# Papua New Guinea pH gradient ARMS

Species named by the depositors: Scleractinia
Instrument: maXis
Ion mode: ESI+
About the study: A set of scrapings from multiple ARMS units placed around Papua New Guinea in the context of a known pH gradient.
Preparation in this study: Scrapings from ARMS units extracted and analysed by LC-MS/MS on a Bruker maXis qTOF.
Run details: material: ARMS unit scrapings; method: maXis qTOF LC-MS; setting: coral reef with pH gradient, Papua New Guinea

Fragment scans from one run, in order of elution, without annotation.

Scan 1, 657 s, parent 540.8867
strong (>30%): 200.949 129.990
medium (5-30%): 158.962 226.949 265.965 202.950 336.921 107.967 243.946 135.057 362.917 539.293 400.860 214.165 333.947 431.906 300.314 132.983

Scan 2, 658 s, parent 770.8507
strong (>30%): 226.950 430.914 362.928
medium (5-30%): 294.937 158.963 498.906 363.924 228.954 566.894 227.958
weak (<5%): 364.927 634.882 270.984 352.888 558.875 702.877 90.978 692.883

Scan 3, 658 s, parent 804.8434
strong (>30%): 226.949 294.945 430.914
medium (5-30%): 362.928 702.861 363.925 158.964 498.896 566.907 537.931 197.979 624.861 228.943 765.023 465.237 566.875 500.898 770.897

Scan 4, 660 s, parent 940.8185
strong (>30%): 226.951
medium (5-30%): 430.910 770.851 500.903 159.963 311.011 838.845 498.923 877.855 873.338 363.396 803.494 702.925 446.895 566.905 363.929 572.922 498.894

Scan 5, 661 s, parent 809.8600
strong (>30%): 226.954 362.928 404.914 498.897 401.938
medium (5-30%): 336.923 265.964 369.183 294.948 129.995 540.885 692.855 90.977 205.122 537.921 370.063 469.933 158.960

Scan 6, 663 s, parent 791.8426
strong (>30%): 226.949 158.961
medium (5-30%): 265.957 447.932 504.077 430.915 673.856 360.267 641.591 379.914 304.971 498.895 744.882 404.930 516.911 673.904 499.899 559.876

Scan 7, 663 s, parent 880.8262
strong (>30%): 226.951 430.922 608.875 228.954 472.908
medium (5-30%): 566.905 605.886 634.893 362.920 537.901 469.919 609.891 877.708 174.931 495.189 878.733 612.839 741.882

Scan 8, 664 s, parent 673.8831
strong (>30%): 226.950 200.947 265.959 336.924
medium (5-30%): 197.972 311.942 158.960 362.924 332.957 193.074 341.023 242.927 249.153 365.235 590.093 201.002 430.915 150.127

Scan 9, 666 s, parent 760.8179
strong (>30%): 226.949 420.879 158.962 200.949
medium (5-30%): 541.885 430.914 354.883 634.926 422.886 218.911 556.849 566.883 265.958 570.842 298.918 338.985 472.910 634.881

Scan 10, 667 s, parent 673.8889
strong (>30%): 200.952 226.951 265.959
medium (5-30%): 336.923 158.961 369.043 305.135 106.948 294.937 295.947 336.965 613.560 129.986 435.400 583.867 404.921 412.863 431.174

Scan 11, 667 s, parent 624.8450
strong (>30%): 226.949
medium (5-30%): 216.922 158.961 200.952 217.038 243.939 218.933 336.924 251.087 232.892 226.983 265.978 513.334 217.936 363.961 421.186 281.943 137.060

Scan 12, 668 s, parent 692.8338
strong (>30%): 226.949 200.949 216.918 362.928 158.964 294.942 420.889
medium (5-30%): 129.980 326.896 217.930 474.910 285.932 349.158 404.903 488.151 628.411 361.322 431.909

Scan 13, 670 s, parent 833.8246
strong (>30%): 226.949 430.911
medium (5-30%): 362.928 566.880 294.928 158.966 702.868 227.950 353.928 235.130 250.158 407.957 558.846 179.094 420.892 265.963 651.858 818.827

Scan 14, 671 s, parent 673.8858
strong (>30%): 226.950 265.961 200.951 336.930 158.963
medium (5-30%): 402.014 648.459 207.001 298.119 364.931 225.075 294.953 90.979 227.950 362.923 403.944 333.970 341.008

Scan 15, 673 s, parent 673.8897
strong (>30%): 200.952 265.963 226.949 378.939
medium (5-30%): 336.930 268.940 613.566 671.427 511.916 227.956 362.925 370.200 266.972 540.895 579.932 366.106 393.283 462.276

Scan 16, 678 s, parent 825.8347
strong (>30%): 226.973 362.964
medium (5-30%): 770.915 624.918 673.931 676.917 570.924 265.993 692.971 744.978 244.942 305.173 702.922 779.178 556.931 556.982 621.940 417.961

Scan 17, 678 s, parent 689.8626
strong (>30%): 226.974 362.963 430.952 265.991 556.902 420.929 634.947
medium (5-30%): 540.938 566.953 313.973 158.977 294.958 216.943 379.939 336.954 686.517 130.003 200.975

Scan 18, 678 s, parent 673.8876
strong (>30%): 226.974 200.971 158.980 265.991
medium (5-30%): 336.964 333.972 379.005 197.988 243.964 264.987 671.512 401.980 362.963 670.649 267.000 430.955 447.936 457.216

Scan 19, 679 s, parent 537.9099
strong (>30%): 129.999 197.997 200.972 158.980 226.969 265.986
medium (5-30%): 401.233 221.997 262.888 270.949 282.323 267.012 106.977 535.385 249.177 264.977 266.986 497.343

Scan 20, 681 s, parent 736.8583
strong (>30%): 226.952 430.918 702.858 498.906
medium (5-30%): 362.927 566.893 294.938 472.896 634.879 500.916 499.909 535.155 158.959 265.957 462.874 431.933 631.315 702.086

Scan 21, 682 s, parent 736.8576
strong (>30%): 226.951 362.929 430.912
medium (5-30%): 702.869 294.943 566.897 158.967 498.911 90.981 338.157 550.363 533.044 423.136 734.536 432.936 635.885 216.929 426.701

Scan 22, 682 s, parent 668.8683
strong (>30%): 226.951 362.931 430.918 498.906
medium (5-30%): 566.893 634.880 158.965 277.130 535.483 253.108 666.789 200.955 265.961 159.964 567.895 227.957 434.905 466.225

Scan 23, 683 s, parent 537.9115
strong (>30%): 200.953 226.952 158.965 129.988
medium (5-30%): 201.022 135.003 197.968 251.095 282.283 252.099 345.312 281.294 405.155 181.082 265.976 305.002 259.131 198.953

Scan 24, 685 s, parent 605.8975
strong (>30%): 226.951 200.951 265.962 158.963
medium (5-30%): 197.970 129.988 265.990 603.546 128.955 161.017 298.927 541.469 266.959 303.896 310.937 437.196 174.934 391.214

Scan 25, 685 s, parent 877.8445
strong (>30%): 226.951 430.917 362.927 472.899
medium (5-30%): 401.939 404.930 158.964 514.910 540.886 294.938 403.044 373.235 719.821 405.906 537.974 608.873 197.990 510.922

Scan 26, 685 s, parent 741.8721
strong (>30%): 226.950 265.961 336.924 200.950 401.936 404.919
medium (5-30%): 294.935 362.918 159.965 227.960 472.906 498.895 269.986 242.949 647.872 254.984 403.156 573.851

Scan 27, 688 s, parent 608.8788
strong (>30%): 336.925 200.952
medium (5-30%): 226.949 243.944 265.963 404.916 606.424 576.404 362.930 583.881 387.925 108.946 333.955 432.924 158.964 379.931 336.959 393.309

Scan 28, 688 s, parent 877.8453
strong (>30%): 226.954 469.928 158.962 566.895 540.908 336.930 430.918 362.924 472.913
medium (5-30%): 401.946 605.894 579.864 539.012 217.105 295.998 198.981 404.917 440.205

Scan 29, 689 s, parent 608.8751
strong (>30%): 200.951 226.951
medium (5-30%): 336.929 158.967 265.960 133.026 90.979 282.322 268.939 198.978 129.991 197.975 481.258 522.304 270.982 133.984 130.988 446.896

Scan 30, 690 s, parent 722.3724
strong (>30%): 226.950 362.928
medium (5-30%): 265.963 447.914 446.890 634.892 158.968 243.951 404.928 228.270 213.076 585.150 265.940 336.935 556.851 453.883 498.885 540.933

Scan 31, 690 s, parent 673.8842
strong (>30%): 226.950 200.951 336.930 265.963 158.964
medium (5-30%): 266.959 337.930 243.939 266.971 135.005 582.918 438.280 362.932 329.296 401.931 437.173 320.250 404.919

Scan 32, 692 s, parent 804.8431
strong (>30%): 226.996 430.998 362.996
medium (5-30%): 770.997 499.012 530.960 634.994 702.991 566.997 735.063 635.987 432.000 432.993 538.042 637.003 669.456 447.995 463.980

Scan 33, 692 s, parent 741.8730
strong (>30%): 226.995 266.013
medium (5-30%): 362.994 404.989 336.993 431.007 470.002 402.018 158.991 249.228 200.989 542.965 380.984 473.206 502.999 334.015 381.361 122.956

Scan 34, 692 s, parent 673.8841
strong (>30%): 226.994 266.012 200.992
medium (5-30%): 336.990 130.013 474.979 404.993 413.369 158.993 472.998 362.983 243.989 272.198 402.023 493.226 242.968 584.699 430.985

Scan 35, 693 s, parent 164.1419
strong (>30%): 135.115 134.109
medium (5-30%): 136.118 148.126 121.101 149.133 107.082 73.918 115.068 120.091 91.063 119.079 121.115 137.115 152.122 106.074 136.973
weak (<5%): 138.028

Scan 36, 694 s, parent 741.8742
strong (>30%): 226.971 200.970 404.946 265.984 401.970
medium (5-30%): 336.961 430.953 362.955 472.950 158.978 333.986 355.059 647.864 366.978 399.151 446.932 174.952 295.972

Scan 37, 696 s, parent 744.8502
strong (>30%): 540.976 226.985 469.997 472.975 430.968 608.977 336.974
medium (5-30%): 498.996 567.951 403.006 404.975 106.968 406.978 200.979 541.968 377.344 159.992 158.981

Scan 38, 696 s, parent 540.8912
strong (>30%): 200.981
medium (5-30%): 198.005 158.987 226.983 130.009 266.006 106.968 538.937 339.055 269.974 283.351 331.189 282.340 374.977 339.206 230.955 510.409 251.053

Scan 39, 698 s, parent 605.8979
strong (>30%): 200.960 226.959 265.976 129.993 197.981
medium (5-30%): 158.969 378.933 243.948 268.952 266.975 233.196 261.013 333.216 336.943 515.935 304.991 405.938 549.323

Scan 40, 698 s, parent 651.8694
strong (>30%): 226.963 158.972
medium (5-30%): 265.975 200.964 336.943 242.937 310.911 263.108 106.958 266.996 174.946 517.455 378.935 227.968 584.369 560.858 270.991 446.926

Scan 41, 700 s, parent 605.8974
strong (>30%): 226.950 200.951 265.960 197.976 129.985 158.961
medium (5-30%): 193.089 132.986 176.975 249.159 495.240 294.942 252.122 571.931 336.941 215.984 472.343 307.951

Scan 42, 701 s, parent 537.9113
strong (>30%): 200.952 129.987 197.973
medium (5-30%): 132.989 265.968 174.940 158.965 227.030 447.339 175.034 298.922 198.953 173.069 183.056 218.923 282.270 535.330 266.990

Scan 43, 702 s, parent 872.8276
strong (>30%): 226.951 430.917 362.924
medium (5-30%): 265.957 634.882 498.903 566.883 838.839 702.866 432.923 222.124 469.907 491.910 227.953 499.904 703.852 158.971 294.937

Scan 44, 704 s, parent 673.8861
strong (>30%): 226.949 265.960 242.928 200.949 430.914
medium (5-30%): 336.934 404.920 333.959 502.875 158.961 515.914 249.202 472.907 504.898 583.210 671.630 245.269 326.905

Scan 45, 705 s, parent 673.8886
strong (>30%): 226.950 200.951 265.961 158.965 336.930 401.942
medium (5-30%): 404.917 362.919 265.281 129.988 274.145 626.880 488.871 227.942 670.356 646.853 385.168 436.872

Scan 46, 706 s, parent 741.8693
strong (>30%): 265.985 226.972 336.955 362.958 200.968
medium (5-30%): 404.954 447.386 422.902 222.202 447.947 430.960 294.961 434.931 310.944 603.850 472.946 263.183 268.971

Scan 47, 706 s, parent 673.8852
strong (>30%): 226.971 200.968 265.985 362.958 336.955
medium (5-30%): 129.998 294.960 336.989 326.923 642.489 402.070 425.291 513.026 363.961 652.125 305.191 312.990 535.505

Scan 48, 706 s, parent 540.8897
strong (>30%): 200.968 129.997 158.978 265.978
medium (5-30%): 226.974 266.961 476.323 519.270 227.975 135.012 271.012 315.958 538.401 231.952 485.299 294.959 242.943 312.037

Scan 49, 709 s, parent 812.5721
strong (>30%): 150.127
medium (5-30%): 226.950 151.131 430.913 404.918 401.940 362.925 265.960
weak (<5%): 61.063 469.925 472.903 158.971 341.008 446.885 745.071 336.933 375.908 135.103

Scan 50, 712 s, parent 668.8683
strong (>30%): 226.951 362.929 430.920
medium (5-30%): 158.962 566.888 634.874 228.951 609.390 465.223 498.902 666.458 355.186 229.960 572.863 359.308 534.851 542.880 363.921

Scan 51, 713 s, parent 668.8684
strong (>30%): 226.949 430.911 362.925
medium (5-30%): 498.898 158.964 566.885 294.940 432.929 159.048 176.972 191.941 341.158 535.912 372.704 396.867 218.925 194.228 635.873

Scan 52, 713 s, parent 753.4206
strong (>30%): 686.442 685.439 226.950
medium (5-30%): 401.940 158.975 710.380 709.384 362.926 687.434 711.366 140.963 216.925 719.447 218.937 473.369 129.985 420.885 556.868

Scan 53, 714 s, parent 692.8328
strong (>30%): 226.951 216.920 352.894
medium (5-30%): 158.965 294.940 265.961 412.864 481.942 271.020 690.476 362.920 541.858 397.267 555.437 366.906 355.112 608.857 242.911

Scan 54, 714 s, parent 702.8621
strong (>30%): 226.960
medium (5-30%): 362.943 430.934 294.954 158.972
weak (<5%): 227.963 498.933 363.947

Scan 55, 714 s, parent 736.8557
strong (>30%): 226.961 362.942
medium (5-30%): 430.931 702.893 294.948 566.915 158.970 634.892 409.267 498.919 734.893 197.982 463.252 636.908 718.866 499.026 363.952 190.925

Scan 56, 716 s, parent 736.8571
strong (>30%): 226.985 430.978 362.979
medium (5-30%): 158.989 431.990 227.990 702.999 634.972 294.979 498.968 702.949 566.967 475.001 709.235 364.998 448.335 465.943 464.973

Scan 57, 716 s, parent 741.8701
strong (>30%): 200.980 226.985 266.000 336.979 469.993 402.000
medium (5-30%): 333.996 158.987 362.987 264.976 472.975 684.771 130.005 540.971 378.942 739.645 311.971 416.338

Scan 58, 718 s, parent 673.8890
strong (>30%): 265.989 226.974 336.966 158.980
medium (5-30%): 227.984 242.960 268.973 229.972 221.993 200.975 363.971 130.001 269.002 301.245 420.934 469.996 337.014 337.174

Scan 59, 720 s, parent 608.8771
strong (>30%): 200.953 226.952
medium (5-30%): 336.928 265.963 197.978 202.986 310.930 227.951 379.912 117.037 447.906 172.115 158.965 226.982 413.277 308.957 445.185 266.972

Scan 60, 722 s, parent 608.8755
strong (>30%): 336.928 226.952 265.964 404.923 362.935 268.964 200.953
medium (5-30%): 333.954 158.964 430.925 566.903 270.976 266.995 365.924 310.909 472.893 219.936 266.961

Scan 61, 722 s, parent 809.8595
strong (>30%): 150.130 226.952 401.934 362.933 265.963
medium (5-30%): 158.961 242.929 336.932 404.909 430.917 583.894 122.030 227.957 472.914 300.916 362.968 447.923 268.816

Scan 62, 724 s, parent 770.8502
strong (>30%): 226.953 362.932 430.918
medium (5-30%): 294.940 363.932 158.964 634.872 431.925 227.954 498.904 566.903
weak (<5%): 364.935 363.006 627.864 199.230 499.081 406.765 228.954

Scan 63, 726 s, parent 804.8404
strong (>30%): 226.954 430.915
medium (5-30%): 498.912 770.856 566.879 702.867 634.882 566.910 227.950 362.931 174.936 447.924 598.849 327.006 664.939 294.924 531.014 688.954

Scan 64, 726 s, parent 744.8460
strong (>30%): 472.907 226.950 401.940 362.928 469.926 336.926
medium (5-30%): 430.906 404.917 294.946 158.960 175.954 634.885 242.921 525.370 540.884 406.962 470.962 266.966

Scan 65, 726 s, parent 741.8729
strong (>30%): 265.961 226.953 401.944 430.916 404.924
medium (5-30%): 200.954 336.927 472.906 402.946 294.947 228.958 469.931 499.752 577.205 362.931 129.986 335.963 370.051

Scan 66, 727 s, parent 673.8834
strong (>30%): 265.962 200.952 226.952 336.922
medium (5-30%): 158.965 294.938 362.925 227.953 401.942 268.976 583.875 489.131 103.959 129.989 198.974 200.983 333.963 314.163

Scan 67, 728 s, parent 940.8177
strong (>30%): 226.952
medium (5-30%): 430.917 265.962 362.922 158.967 702.856 634.893 568.895 704.862 498.902 566.900 568.283 770.856 734.810 294.939 874.854 466.226 607.926

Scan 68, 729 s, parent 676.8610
strong (>30%): 336.929 404.915 226.952 362.930 401.946 200.954 469.931
medium (5-30%): 265.960 472.905 582.895 289.180 266.967 158.964 176.041 637.468 583.890 364.049 227.742

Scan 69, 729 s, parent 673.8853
strong (>30%): 226.954 265.965 200.953
medium (5-30%): 472.906 404.908 336.930 362.921 294.938 268.940 401.948 226.815 447.897 130.014 311.938 437.205 227.965 239.961 129.987

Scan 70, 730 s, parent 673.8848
strong (>30%): 200.951 226.949 265.961 362.927 158.964
medium (5-30%): 129.988 404.918 198.947 162.942 401.956 336.927 568.440 570.862 227.942 159.963 267.959 198.972 266.965

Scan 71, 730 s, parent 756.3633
strong (>30%): 226.951 362.931 430.913 265.958 158.964 420.891
medium (5-30%): 712.367 352.904 472.885 605.904 333.941 713.419 488.915 686.442 314.976 447.911 201.097 483.999

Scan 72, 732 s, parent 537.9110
strong (>30%): 129.985 200.949 197.976 158.962 265.967
medium (5-30%): 226.947 437.295 221.971 535.588 268.936 270.911 451.310 107.965 210.939 477.456 535.320 90.978 260.161

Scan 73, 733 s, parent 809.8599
strong (>30%): 226.952 362.928 158.965 401.940 430.921 469.924 150.129 265.958
medium (5-30%): 608.899 651.880 336.923 650.900 797.826 702.867 369.214 392.945 151.125 760.762

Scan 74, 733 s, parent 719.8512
strong (>30%): 226.951 242.926 362.930
medium (5-30%): 430.912 243.940 161.020 537.924 460.927 129.989 304.990 310.926 655.539 200.955 352.904 401.929 174.943 227.948 396.159
